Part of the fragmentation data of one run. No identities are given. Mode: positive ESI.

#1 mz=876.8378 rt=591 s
575.517 216
577.542 999
578.549 53
579.556 110
602.574 67
603.561 490
605.575 86
751.796 53
859.812 67
876.836 456

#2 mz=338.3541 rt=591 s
57.071 480
69.072 947
71.088 519
83.087 999
95.087 480
97.103 899
100.079 409
109.106 457
121.104 580
135.122 490

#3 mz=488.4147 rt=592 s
57.071 656
89.059 656
95.090 656
138.138 656
201.147 656
250.258 656
286.265 656
327.258 999
381.399 656
383.377 656

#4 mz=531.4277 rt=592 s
57.070 355
71.087 282
73.027 215
83.091 141
85.105 141
97.103 141
105.001 999
123.015 215
291.211 215
345.228 215

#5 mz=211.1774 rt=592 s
42.054 379
59.052 999
60.055 379
67.056 620
70.069 620
71.052 379
83.020 379
125.097 482
166.091 482
194.078 482

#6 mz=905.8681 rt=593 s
168.916 333
355.082 424
368.981 333
397.094 333
429.103 575
603.575 424
604.556 575
605.569 999
606.582 878
842.714 333

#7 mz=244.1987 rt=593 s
41.038 500
49.950 500
55.054 500
79.058 761
81.073 500
84.048 500
93.071 761
96.135 500
97.104 500
135.086 999

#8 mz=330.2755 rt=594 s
43.947 132
57.070 132
67.055 132
69.071 201
81.073 132
87.020 132
91.057 201
95.087 132
98.986 999
99.989 132

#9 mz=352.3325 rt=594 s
95.089 656
98.984 656
101.060 656
125.067 656
145.102 656
149.140 999
155.141 656
163.152 656
188.830 656
242.793 656

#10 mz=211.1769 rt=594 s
41.040 999
44.051 666
59.052 666
60.053 666
70.069 666
73.954 666
93.071 666
96.082 666
105.036 666
194.080 999

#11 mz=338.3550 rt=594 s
55.055 337
57.070 820
69.070 711
71.086 352
81.071 407
83.088 999
95.089 435
97.104 748
111.121 319
149.137 309

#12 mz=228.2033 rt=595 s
55.055 650
67.056 580
69.070 333
71.051 97
81.070 666
83.086 328
93.071 199
95.087 999
109.102 414
119.086 129

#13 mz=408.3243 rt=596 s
71.088 782
81.021 782
89.063 999
94.027 608
149.029 782
180.110 478
225.120 608
250.193 782
253.134 608
271.217 782

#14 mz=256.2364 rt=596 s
45.038 500
55.054 500
57.074 500
67.054 500
83.118 500
84.893 500
88.075 500
113.130 500
115.057 999
252.155 999

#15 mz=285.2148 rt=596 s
43.055 333
45.959 333
62.967 333
68.068 333
81.069 666
83.050 333
85.060 333
137.073 666
253.073 666
268.102 999

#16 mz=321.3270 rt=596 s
45.978 500
52.976 500
63.030 500
83.088 500
93.866 500
97.012 500
105.017 500
106.905 500
149.034 999
287.070 999

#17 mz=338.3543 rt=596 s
55.056 318
57.071 685
69.071 959
71.088 475
83.088 999
95.087 443
97.102 844
109.103 350
111.124 318
114.094 324

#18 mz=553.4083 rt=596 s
44.024 186
55.021 186
64.046 186
263.209 186
313.190 893
356.091 186
424.142 186
427.265 186
471.691 186
553.411 999

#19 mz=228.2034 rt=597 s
55.056 417
57.071 93
67.055 644
69.072 232
79.055 144
81.071 700
83.086 227
93.071 139
95.087 999
109.102 433

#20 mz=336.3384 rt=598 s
45.979 655
51.076 655
61.928 655
69.068 655
81.070 655
83.086 655
89.063 655
97.103 655
133.090 655
313.825 999

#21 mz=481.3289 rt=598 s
180.991 396
186.240 396
191.186 396
224.829 396
230.984 396
238.275 396
253.143 396
281.070 396
282.065 396
481.336 999

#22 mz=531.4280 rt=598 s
57.070 118
71.087 426
73.030 196
85.105 196
97.102 155
99.120 155
105.004 999
123.015 222
345.225 218
531.430 155

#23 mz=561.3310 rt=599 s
111.095 93
116.101 93
131.061 93
155.968 93
174.936 93
178.814 93
489.302 360
517.296 519
534.321 999
561.331 146

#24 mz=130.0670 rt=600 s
41.040 795
43.018 247
44.051 247
56.052 371
57.071 371
70.070 247
72.046 247
77.041 495
84.044 999
103.061 495

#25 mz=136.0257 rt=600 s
40.020 27
65.042 65
67.029 112
77.041 135
82.041 36
91.058 100
92.026 232
94.042 70
109.014 178
119.039 999

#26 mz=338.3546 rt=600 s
57.070 378
67.056 211
69.071 757
71.088 348
81.071 362
83.088 999
95.086 377
97.102 657
111.119 347
135.119 378

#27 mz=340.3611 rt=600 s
44.051 599
57.074 400
67.055 400
83.093 400
90.058 400
97.106 400
100.074 400
107.093 400
185.081 400
223.983 999

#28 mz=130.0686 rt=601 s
41.038 300
43.054 37
44.014 48
56.051 209
57.070 180
70.065 130
77.038 228
84.047 368
103.058 185
130.069 999

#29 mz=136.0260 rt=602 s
65.040 104
67.029 88
77.040 94
82.040 24
91.054 118
92.026 217
94.041 86
109.012 370
119.037 999
136.026 593

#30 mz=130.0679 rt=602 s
41.039 494
44.049 64
53.039 64
56.048 87
57.071 181
70.068 80
77.041 200
84.045 360
103.056 446
130.069 999

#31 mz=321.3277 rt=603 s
55.054 749
67.057 749
81.070 500
85.065 500
87.117 500
93.067 500
101.060 500
109.103 500
116.130 500
149.029 999

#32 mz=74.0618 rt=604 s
40.020 41
42.034 999
43.019 917
44.052 338
46.066 665
56.051 387
57.033 53
58.027 270
59.036 98
74.061 394

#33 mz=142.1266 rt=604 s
41.039 72
42.034 118
43.020 72
44.050 999
51.025 72
55.055 72
56.051 72
68.052 91
69.046 118
83.025 131

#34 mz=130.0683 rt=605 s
41.040 156
42.036 45
56.050 113
57.072 68
70.066 151
77.041 196
84.047 299
98.979 45
103.056 327
130.070 999

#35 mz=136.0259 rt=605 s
65.040 167
67.030 53
77.043 77
91.055 162
92.026 198
93.059 30
94.043 38
109.012 594
119.039 999
136.026 777

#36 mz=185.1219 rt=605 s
57.035 666
69.072 666
72.079 666
83.063 666
84.085 999
85.047 666
87.100 999
91.057 666
95.089 666
112.051 666

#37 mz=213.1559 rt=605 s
58.924 666
67.058 666
69.074 666
96.086 999
110.014 666
111.088 666
131.965 999
154.129 666
160.131 666
195.104 666

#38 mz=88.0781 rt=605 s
41.040 38
42.035 228
43.019 999
44.050 58
46.066 248
56.052 66
58.034 28
60.045 99
70.065 32
88.078 48

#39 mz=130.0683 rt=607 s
41.040 160
43.019 17
56.050 77
57.071 50
70.065 37
77.041 124
84.045 194
103.055 238
128.052 34
130.069 999

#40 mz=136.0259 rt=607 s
65.039 236
67.030 97
68.978 31
77.038 136
91.057 75
92.025 250
94.042 115
109.012 541
119.039 999
136.027 741

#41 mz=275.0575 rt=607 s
55.056 206
65.039 206
106.846 108
116.934 206
119.044 206
127.074 206
129.072 206
136.024 313
194.104 206
275.059 999

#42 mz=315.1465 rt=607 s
112.864 523
115.092 523
121.106 523
122.135 523
123.084 523
126.064 523
192.034 999
225.141 999
232.873 999
263.111 999

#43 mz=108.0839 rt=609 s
54.037 165
65.044 83
66.046 83
67.055 83
78.034 83
80.051 165
81.046 999
92.049 283
93.059 736
108.082 401

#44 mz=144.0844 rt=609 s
41.039 75
42.036 75
43.018 75
46.978 75
55.053 75
56.935 75
70.068 114
103.058 114
115.057 213
144.086 999

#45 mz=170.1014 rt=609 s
44.048 67
65.039 170
66.046 138
83.065 111
92.052 287
93.058 999
124.090 205
153.077 88
155.092 88
170.100 264

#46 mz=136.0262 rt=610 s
65.040 177
67.031 83
68.980 40
77.039 148
91.057 81
92.025 162
94.042 84
109.014 655
119.039 888
136.025 999

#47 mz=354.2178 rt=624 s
62.933 100
87.048 100
162.057 75
182.086 124
190.090 124
285.907 999
312.922 238
313.912 348
340.923 459
341.925 530

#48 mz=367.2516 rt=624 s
55.055 60
70.066 60
81.068 60
88.973 60
95.089 90
108.857 60
117.072 60
176.146 999
190.092 223
244.166 604

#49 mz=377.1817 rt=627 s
41.040 108
42.993 108
50.045 108
149.028 169
156.047 169
157.109 169
193.112 169
257.084 999
294.961 169
359.165 215

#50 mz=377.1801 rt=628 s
44.068 132
55.944 132
57.072 207
78.989 132
82.982 132
96.075 132
115.054 207
193.108 264
257.079 999
359.174 207

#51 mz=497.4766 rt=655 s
57.071 999
85.104 440
89.060 280
89.922 280
90.066 280
99.120 280
101.062 280
105.039 280
113.134 559
123.123 440

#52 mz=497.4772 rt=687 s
47.902 500
57.073 785
71.088 999
85.105 500
99.114 500
99.968 500
111.049 500
116.054 500
116.982 500
119.894 500

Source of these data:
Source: Homo sapiens
Acquired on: ABI Sciex 6600 TripleTOF
Study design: Untargeted metabolomics of MCF-7 breast cancer cells comparing control cells with YEATS4 knockdown cells. The study tests how this histone crotonylation reader affects fatty acid metabolism. Pooled QC samples were also run.
Strain: MCF-7
Material: breast cancer cells
Genotype: YEATS8 knockdown
Sample: sample source: MCF-7 cell; chromatography: Reversed phase; ACQUITY UPLC BEH Amide (100 x 2.1mm,1.7um)
Data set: Untargeted metabolomic profile in control and YEATS4 knockdown MCF-7 cells
